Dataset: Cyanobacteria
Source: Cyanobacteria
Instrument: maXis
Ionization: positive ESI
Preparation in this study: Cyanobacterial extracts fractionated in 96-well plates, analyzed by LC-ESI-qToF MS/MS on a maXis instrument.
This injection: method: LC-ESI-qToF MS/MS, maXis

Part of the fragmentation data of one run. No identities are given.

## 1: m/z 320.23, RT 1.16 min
MAIN PEAKS, above 10% of base peak at m/z 162.97; 163.98; 180.98; 240.99.
OTHER PEAKS, below 10% at m/z 70.97; 85.31; 95.97; 126.19; 130.91; 150.33; 152.94; 161.99; 164.97; 174.48; 180.95; 209.97; 212.07; 225.80; 236.93; 241.99; 242.99; 244.98; 247.02; 259.00; 260.98.

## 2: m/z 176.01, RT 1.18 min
MAIN PEAKS, above 10% of base peak at m/z 90.48; 97.99; 98.50; 100.08; 101.00; 107.00; 108.49; 116.01; 137.00; 138.00; 146.01.
OTHER PEAKS, below 10% at m/z 68.35; 91.99; 97.04; 98.99; 99.49; 99.99; 100.49; 116.50; 117.00; 118.50; 125.01; 129.49; 130.07; 132.96; 133.92; 137.93; 140.01; 143.98; 146.51; 147.01; 150.02; 152.95; 155.52; 156.97; 175.98.

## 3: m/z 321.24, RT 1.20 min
MAIN PEAKS, above 10% of base peak at m/z 162.97; 163.98; 164.97; 166.97; 180.99; 240.99.
OTHER PEAKS, below 10% at m/z 100.22; 106.74; 108.50; 109.93; 131.07; 133.94; 181.99; 193.97; 210.11; 231.00; 231.07; 233.92; 241.99; 242.02; 242.99; 244.98; 246.00; 255.10; 281.86; 319.23; 321.21.

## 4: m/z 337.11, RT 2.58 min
MAIN PEAKS, above 10% of base peak at m/z 165.10; 178.94; 179.96; 197.98; 235.93; 256.96; 257.98; 337.11.
OTHER PEAKS, below 10% at m/z 65.24; 134.96; 136.96; 153.13; 163.08; 185.03; 188.99; 201.97; 227.17; 234.41; 241.00; 258.96; 259.98; 261.05; 261.09; 268.11; 269.19; 302.90; 320.22; 335.22; 335.31; 337.15.

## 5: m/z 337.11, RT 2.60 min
MAIN PEAKS, above 10% of base peak at m/z 101.95; 137.14; 179.96; 240.99; 257.98; 337.10.
OTHER PEAKS, below 10% at m/z 123.11; 164.94; 178.95; 183.04; 183.96; 201.89; 231.17; 256.97; 257.05; 258.94; 270.88; 273.04; 279.98; 291.01; 292.20; 307.13; 335.22.

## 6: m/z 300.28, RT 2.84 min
MAIN PEAKS, above 10% of base peak at m/z 300.28.
OTHER PEAKS, below 10% at m/z 88.11; 107.03; 140.14; 148.00; 150.95; 161.10; 162.97; 180.53; 185.13; 193.12; 199.14; 206.20; 207.67; 209.15; 220.94; 221.13; 223.14; 223.29; 224.08; 240.19; 243.45; 252.09; 257.25; 258.25; 273.12; 276.21; 280.08; 280.24; 285.09; 285.61; 286.53; 298.16; 298.28; 300.16; 300.22.

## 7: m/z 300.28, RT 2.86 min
MAIN PEAKS, above 10% of base peak at m/z 300.28.
OTHER PEAKS, below 10% at m/z 109.08; 140.15; 143.04; 145.79; 161.14; 162.97; 163.98; 164.90; 177.57; 177.98; 179.96; 180.98; 183.14; 194.92; 197.26; 209.14; 220.94; 223.07; 223.94; 227.19; 240.99; 243.16; 251.62; 255.06; 257.25; 258.92; 260.11; 263.73; 264.23; 273.77; 275.20; 283.17; 300.13; 300.21; 300.34.

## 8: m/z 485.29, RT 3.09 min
MAIN PEAKS, above 10% of base peak at m/z 159.08; 185.14; 227.99; 236.97; 241.92; 250.94; 257.17; 261.10; 261.15; 262.93; 271.60; 288.03; 293.12; 332.90; 338.15; 338.26; 364.07; 375.38; 394.55; 394.91; 395.25; 396.11; 405.10; 412.28; 413.27; 437.25; 444.32; 466.21; 466.32; 467.34; 469.27; 470.29; 483.27; 485.07; 485.11; 485.20.

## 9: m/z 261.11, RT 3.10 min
MAIN PEAKS, above 10% of base peak at m/z 162.98; 261.11.
OTHER PEAKS, below 10% at m/z 58.57; 93.99; 119.00; 124.91; 129.98; 135.01; 135.96; 169.14; 171.10; 176.98; 178.95; 179.96; 181.09; 183.14; 184.03; 203.98; 214.99; 218.98; 220.94; 227.41; 230.51; 230.62; 231.08; 235.21; 252.12; 259.11; 261.32.

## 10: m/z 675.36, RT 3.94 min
MAIN PEAKS, above 10% of base peak at m/z 675.36.
OTHER PEAKS, below 10% at m/z 96.56; 141.96; 226.95; 265.63; 301.18; 303.11; 335.26; 337.14; 346.17; 347.08; 360.18; 395.65; 413.82; 421.14; 422.96; 437.19; 439.86; 445.75; 476.99; 500.83; 513.31; 514.31; 516.80; 589.07; 595.33; 599.24; 604.39; 613.49; 631.59; 637.18; 641.02; 672.33; 675.29; 675.52; 675.62.

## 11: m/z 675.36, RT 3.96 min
MAIN PEAKS, above 10% of base peak at m/z 513.31; 675.36.
OTHER PEAKS, below 10% at m/z 228.05; 230.93; 265.65; 291.01; 297.13; 312.26; 333.21; 337.11; 346.16; 347.09; 361.32; 372.04; 433.79; 438.75; 439.21; 440.80; 514.30; 515.27; 515.30; 527.21; 537.25; 538.76; 550.37; 554.85; 569.21; 589.86; 605.00; 625.38; 628.86; 652.19; 669.08; 672.36; 673.35; 675.27.

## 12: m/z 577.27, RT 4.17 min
MAIN PEAKS, above 10% of base peak at m/z 351.25; 352.25; 559.25; 577.27.
OTHER PEAKS, below 10% at m/z 174.28; 187.02; 226.95; 230.99; 237.22; 250.00; 260.15; 263.13; 278.21; 288.88; 319.77; 327.20; 337.11; 341.21; 376.02; 381.30; 407.90; 425.84; 435.06; 471.58; 487.88; 503.18; 512.17; 527.69; 535.22; 560.27; 562.26; 575.32; 575.39.
